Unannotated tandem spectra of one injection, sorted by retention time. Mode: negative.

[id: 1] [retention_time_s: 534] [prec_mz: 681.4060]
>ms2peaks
126.9047 = 100
161.0834 = 88
162.0869 = 28
253.0951 = 27
255.2320 = 39
256.2362 = 18
315.0623 = 16
397.1746 = 23

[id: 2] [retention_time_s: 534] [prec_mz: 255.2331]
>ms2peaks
255.2334 = 100

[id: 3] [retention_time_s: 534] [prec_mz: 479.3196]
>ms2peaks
389.2567 = 10
479.3199 = 100

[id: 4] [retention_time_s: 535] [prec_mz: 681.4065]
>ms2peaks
126.9040 = 100
161.0822 = 91
255.2329 = 73
256.2373 = 40
397.1704 = 30

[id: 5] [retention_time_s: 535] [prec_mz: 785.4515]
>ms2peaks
126.9050 = 32
429.1443 = 10
785.4514 = 100

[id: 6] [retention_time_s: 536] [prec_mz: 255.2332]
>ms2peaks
254.5985 = 3
255.2333 = 100

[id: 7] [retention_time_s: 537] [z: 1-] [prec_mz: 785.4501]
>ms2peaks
112.9863 = 9
126.9045 = 25
255.2343 = 10
785.4490 = 100

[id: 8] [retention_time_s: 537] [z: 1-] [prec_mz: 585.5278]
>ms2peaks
255.2328 = 100
256.2362 = 17

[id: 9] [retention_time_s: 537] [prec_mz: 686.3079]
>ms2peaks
126.9064 = 44
163.0384 = 48
312.2877 = 100

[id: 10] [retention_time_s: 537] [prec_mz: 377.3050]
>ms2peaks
333.3093 = 36
377.3002 = 100

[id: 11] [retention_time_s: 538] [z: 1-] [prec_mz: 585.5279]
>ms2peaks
255.2331 = 100
256.2365 = 14

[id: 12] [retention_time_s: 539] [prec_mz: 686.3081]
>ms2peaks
126.9031 = 53
149.0574 = 44
312.2963 = 58
541.2659 = 56
641.5731 = 100
661.7129 = 43

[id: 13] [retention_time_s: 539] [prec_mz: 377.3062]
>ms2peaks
333.3127 = 38
377.3057 = 100

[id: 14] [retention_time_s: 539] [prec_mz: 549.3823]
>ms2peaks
174.8408 = 8
229.1805 = 100
230.1867 = 17
255.2313 = 7
319.1978 = 8
549.3872 = 13

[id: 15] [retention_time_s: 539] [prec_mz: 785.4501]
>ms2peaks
126.9023 = 29
509.2656 = 24
725.3328 = 16
785.4525 = 100

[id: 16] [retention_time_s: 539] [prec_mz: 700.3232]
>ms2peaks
306.0035 = 34
312.2881 = 72
312.2948 = 100
313.2927 = 72
476.2750 = 34
516.2679 = 23
516.2847 = 44
517.2936 = 34
641.5699 = 83

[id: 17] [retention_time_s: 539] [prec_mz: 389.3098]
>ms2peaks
126.9060 = 100

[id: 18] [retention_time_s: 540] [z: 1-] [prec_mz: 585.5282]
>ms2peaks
255.2328 = 100
256.2361 = 18

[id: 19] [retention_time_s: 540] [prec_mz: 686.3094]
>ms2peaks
126.9041 = 81
256.2370 = 65
312.2890 = 100
517.2896 = 84
641.5518 = 84

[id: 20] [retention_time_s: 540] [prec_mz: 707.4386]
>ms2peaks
173.0819 = 100
174.0850 = 25
255.2340 = 69
256.2383 = 33
377.3032 = 20
409.1683 = 33
491.3295 = 11
707.4363 = 74

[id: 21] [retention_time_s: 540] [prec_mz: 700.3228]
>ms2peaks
126.9042 = 23
255.2352 = 14
256.2317 = 17
312.2924 = 100
641.5574 = 24
641.5755 = 26
642.5743 = 19

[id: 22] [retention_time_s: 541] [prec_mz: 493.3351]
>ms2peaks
255.2328 = 11
363.1739 = 12
493.3341 = 100

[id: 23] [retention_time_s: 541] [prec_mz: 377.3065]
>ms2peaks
377.3050 = 100

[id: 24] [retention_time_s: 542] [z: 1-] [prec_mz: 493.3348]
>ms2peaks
255.2304 = 7
433.2520 = 8
433.2623 = 7
493.3354 = 100

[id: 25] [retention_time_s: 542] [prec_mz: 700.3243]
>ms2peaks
255.2342 = 19
305.0021 = 14
312.2889 = 100
313.2897 = 25
476.2751 = 39
497.2825 = 17
516.2831 = 30
540.2778 = 16
641.5540 = 19
641.5775 = 31

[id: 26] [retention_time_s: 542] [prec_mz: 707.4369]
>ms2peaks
173.0822 = 73
255.2337 = 91
256.2315 = 13
377.3075 = 20
378.3109 = 18
409.1756 = 36
647.4083 = 13
707.4396 = 100

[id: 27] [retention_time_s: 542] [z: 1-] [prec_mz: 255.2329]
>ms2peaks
237.2245 = 1
255.2329 = 100

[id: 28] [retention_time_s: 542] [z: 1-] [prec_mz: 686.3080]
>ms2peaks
126.9050 = 52
641.5709 = 100
650.2157 = 38

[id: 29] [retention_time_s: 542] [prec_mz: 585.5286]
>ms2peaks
255.2329 = 100
256.2361 = 12

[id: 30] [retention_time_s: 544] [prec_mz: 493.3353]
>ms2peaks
255.2354 = 13
363.1812 = 21
493.3344 = 100

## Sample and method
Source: Asparagopsis taxiformis
Instrument: Bruker timsTOF
Preparation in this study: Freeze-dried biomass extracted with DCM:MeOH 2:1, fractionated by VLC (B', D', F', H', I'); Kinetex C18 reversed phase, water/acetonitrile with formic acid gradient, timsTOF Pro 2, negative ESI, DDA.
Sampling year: 2021
Time: Fall
Material: gametophyte thalli
Sample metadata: site: Bat galim
Study: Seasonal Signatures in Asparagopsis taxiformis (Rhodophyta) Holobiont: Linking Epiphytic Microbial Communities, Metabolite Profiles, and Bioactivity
